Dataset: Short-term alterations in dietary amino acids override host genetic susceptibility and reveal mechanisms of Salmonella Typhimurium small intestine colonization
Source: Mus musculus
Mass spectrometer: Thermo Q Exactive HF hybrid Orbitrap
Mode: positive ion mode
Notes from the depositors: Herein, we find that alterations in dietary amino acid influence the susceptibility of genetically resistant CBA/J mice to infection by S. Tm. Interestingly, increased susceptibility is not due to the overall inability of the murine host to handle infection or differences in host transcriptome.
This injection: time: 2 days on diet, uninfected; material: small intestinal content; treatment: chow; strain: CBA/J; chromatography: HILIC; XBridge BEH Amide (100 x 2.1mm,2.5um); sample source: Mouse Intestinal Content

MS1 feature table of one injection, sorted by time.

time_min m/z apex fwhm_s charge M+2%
2.25 500.3575 4.3e5 11 1 -
2.25 259.0747 5.8e5 5 1 -
2.26 102.1278 8.8e5 29 - -
2.26 216.1020 1.2e6 8 - -
2.26 473.2394 4.2e5 10 - -
2.26 243.1340 4.1e5 5 - -
2.26 570.3460 5.5e5 11 1 -
2.27 522.2859 6.2e5 20 - -
2.27 580.2965 5.2e5 10 - -
2.27 153.0659 4.0e5 11 - -
2.28 184.0605 5.1e5 11 - -
2.28 248.0917 4.1e5 5 1 -
2.29 545.3615 3.9e5 17 1 -
2.29 588.3759 4.1e5 12 - -
2.32 516.2800 1.1e6 12 1 -
2.33 502.3101 1.8e6 15 - -
2.33 158.1176 5.2e5 8 - -
2.33 338.1708 1.3e6 6 1 -
2.33 401.1818 7.3e5 7 - -
2.33 395.1812 7.1e5 7 - -
2.33 132.1019 4.1e5 8 - -
2.33 227.1026 4.0e5 6 - -
2.33 324.1552 1.0e6 6 - -
2.33 376.1865 5.2e5 14 1 -
2.33 204.0867 4.4e5 4 - -
2.34 561.3368 5.3e5 8 - -
2.34 525.3067 4.8e5 11 - -
2.35 410.1809 2.0e6 10 - -
2.36 517.3517 3.8e5 12 - -
2.36 444.2953 5.4e5 15 - -
2.37 328.1864 1.9e6 10 - -
2.37 411.1840 4.5e5 9 1 -
2.37 126.0219 4.2e5 16 - -
2.38 466.2786 8.6e5 19 - -
2.38 999.6001 3.4e6 13 1 21
2.38 409.1728 6.7e5 11 - -
2.38 1030.6058 6.7e5 11 1 -
2.39 121.0395 1.5e6 4 - -
2.39 581.3545 1.2e6 15 - -
2.39 301.1180 9.4e5 8 - -
2.39 484.2997 6.4e5 16 1 -
2.39 129.3305 4.3e5 16 - -
2.39 329.1898 4.0e5 9 - -
2.39 198.0873 5.2e5 8 - -
2.40 74.0963 2.4e6 4 - -
2.40 92.0372 7.4e5 7 - -
2.40 638.3465 1.6e6 6 1 8
2.40 499.3198 4.2e5 13 - -
2.40 93.0449 5.7e5 6 - -
2.41 362.1706 6.3e5 6 - -
2.41 466.2892 8.2e5 18 - -
2.41 489.3092 7.3e5 13 1 -
2.42 74.0964 2.4e6 1 - -
2.42 519.1132 1.1e6 8 - -
2.42 995.5687 1.0e6 12 1 -
2.42 652.3257 8.0e5 6 - -
2.42 222.0872 5.1e5 9 - -
2.42 650.3894 5.9e5 14 - -
2.42 228.1959 4.8e5 39 1 -
2.44 621.2652 3.8e5 7 1 -
2.44 498.2786 4.3e5 11 - -
2.44 531.2856 4.1e5 8 - -
2.45 140.0535 2.5e6 3 - -
2.45 502.2551 4.4e5 8 - -
2.45 533.3157 3.0e6 16 - -
2.45 340.1865 1.3e6 8 - -
2.45 1014.5825 1.2e6 14 - -
2.45 529.2938 6.2e5 15 - -
2.45 575.3723 5.1e5 14 - -
2.46 370.1687 1.2e6 7 1 -
2.47 1013.5793 1.8e6 14 - -
2.47 160.1080 1.3e6 3 - -
2.47 132.8252 4.3e5 16 - -
2.47 1015.5837 4.2e5 13 - -
2.47 573.3567 4.7e5 15 1 -
2.47 534.3187 3.9e5 11 - -
2.48 74.0964 2.5e6 5 - -
2.48 516.2500 4.3e5 12 1 -
2.48 339.1549 1.4e6 6 1 -
2.48 556.3300 6.6e5 17 1 -
2.48 478.2621 4.6e5 18 - -
2.49 360.1585 3.8e5 11 - -
2.50 218.0958 1.1e6 8 - -
2.50 510.1969 6.0e5 8 1 -
2.51 160.1081 1.6e6 4 - -
2.51 531.3330 3.8e5 3 1 -
2.52 184.1081 1.2e6 8 - -
2.52 272.1603 6.1e5 5 - -
2.52 244.1372 4.3e5 7 - -
2.54 150.0914 1.0e6 7 1 -
2.55 450.2670 6.3e5 14 - -
2.55 74.0964 2.8e6 2 - -
2.56 139.0503 1.9e6 2 - -
2.58 144.1020 1.3e6 6 1 -
2.58 116.1069 4.7e5 8 - -
2.59 139.0503 9.1e5 4 - -
2.62 546.3202 6.1e5 6 - -
2.63 488.2490 8.5e5 12 1 6
2.63 566.3357 5.6e5 18 - -
2.63 486.2882 4.9e5 20 - -
2.63 176.1282 1.1e6 8 1 -
2.64 74.0964 3.1e6 6 - -
2.65 100.1122 5.1e5 9 - -
2.67 461.1077 1.0e6 11 - -
2.67 226.1186 5.8e5 10 - -
2.67 560.3450 4.5e5 13 - -
2.68 374.2536 6.8e5 10 1 -
2.69 74.0964 3.1e6 3 - -
2.69 559.3410 1.4e6 17 - -
2.69 230.1024 4.5e5 12 - -
2.71 346.2223 7.1e5 8 - -
2.71 181.0972 4.1e5 9 - -
2.72 116.0705 5.9e5 23 - -
2.72 260.0666 5.5e5 6 1 -
2.72 245.0955 2.2e6 8 - -
2.72 526.1920 1.3e6 11 - -
2.72 433.1340 9.4e5 7 - -
2.72 149.1074 3.9e5 10 1 -
2.74 299.1237 8.1e5 7 - -
2.74 158.0812 5.4e5 6 1 -
2.75 483.3428 7.6e5 8 - -
2.75 296.1604 7.0e5 6 1 -
2.76 466.3163 1.4e6 8 1 6
2.76 180.1019 2.2e6 7 1 -
2.76 125.1073 4.8e5 7 - -
2.77 162.0761 4.1e5 19 - -
2.78 212.1030 1.5e6 8 1 -
2.78 536.2649 7.8e5 11 1 -
2.78 440.2490 6.9e5 14 - -
2.78 374.2284 6.3e5 12 - -
2.79 486.2334 2.7e6 10 - -
2.79 128.0818 1.3e6 9 - -
2.79 195.0765 9.8e5 8 - -
2.80 487.2368 6.6e5 10 1 -
2.80 301.1182 6.1e5 8 1 -
2.81 252.1091 5.0e5 9 - -
2.81 553.2941 4.6e5 11 1 -
2.84 344.2066 1.2e6 8 1 -
2.84 307.1763 4.0e5 12 - -
2.85 406.2070 1.8e6 8 1 -
2.85 384.1862 9.8e5 6 1 -
2.85 123.3180 4.8e5 11 - -
2.86 266.1135 5.0e5 9 - -
2.86 97.0762 3.9e5 8 - -
2.86 337.1868 8.8e5 12 - -
2.86 227.1277 4.5e5 9 - -
2.86 118.0861 3.9e5 23 - -
2.87 152.0707 7.8e5 7 - -
2.87 239.1502 4.3e5 9 1 -
2.87 247.1441 1.1e6 11 - -
2.89 771.2126 5.6e5 17 - -
2.89 493.2599 4.8e5 7 - -
2.90 326.1709 5.1e5 8 - -
2.90 496.2901 4.5e5 12 - -
2.90 493.3021 5.5e5 9 - -
2.91 123.0916 5.3e5 8 - -
2.91 429.2343 1.0e6 7 - -
2.91 498.2602 6.9e5 12 1 -
2.91 263.1026 5.0e5 6 1 -
2.91 666.3846 4.3e5 16 - -
2.92 543.1609 6.1e5 13 - -
2.92 493.2638 3.8e5 4 - -
2.93 425.2393 5.8e5 11 - -
2.93 541.3020 8.9e5 9 - -
2.93 582.3282 8.4e5 10 - -
2.93 267.0974 4.5e5 6 - -
2.93 74.0964 2.9e6 2 - -
2.94 468.2493 2.0e6 18 1 -
2.94 302.1960 1.0e6 6 1 -
2.94 528.3754 1.6e6 9 1 -
2.95 462.1968 7.1e5 7 1 -
2.95 493.3021 4.0e5 2 - -
2.96 344.2542 9.7e5 10 - -
2.96 299.1236 4.8e5 8 - -
2.97 267.1450 5.6e5 11 1 -
2.97 222.0794 5.4e5 4 - -
2.97 534.3041 3.8e5 1 - -
2.98 140.0818 6.6e5 5 - -
2.99 433.1339 1.4e6 7 - -
2.99 534.3091 4.4e5 1 - -
2.99 533.3461 1.6e6 18 1 -
2.99 83.0608 6.0e5 9 - -
2.99 404.2278 3.7e5 8 - -
3.00 118.0861 7.0e5 13 - -
3.00 135.0916 6.8e5 8 - -
3.01 126.0219 1.5e6 4 - -
3.01 151.0614 6.7e5 3 - -
3.01 140.0818 5.4e5 4 - -
3.01 283.1036 4.8e5 7 - -
3.01 222.0794 4.7e5 4 - -
3.02 276.1077 5.1e5 5 - -
3.02 160.1332 4.3e5 7 - -
3.03 503.1185 1.0e6 7 1 -
3.03 92.0372 8.2e5 16 - -
3.03 534.3508 5.2e5 5 - -
3.03 126.0219 1.4e6 2 - -
3.03 533.2877 3.9e5 6 - -
3.04 217.0642 5.2e5 12 - -
3.04 151.0614 7.3e5 5 - -
3.04 212.1029 3.8e5 7 - -
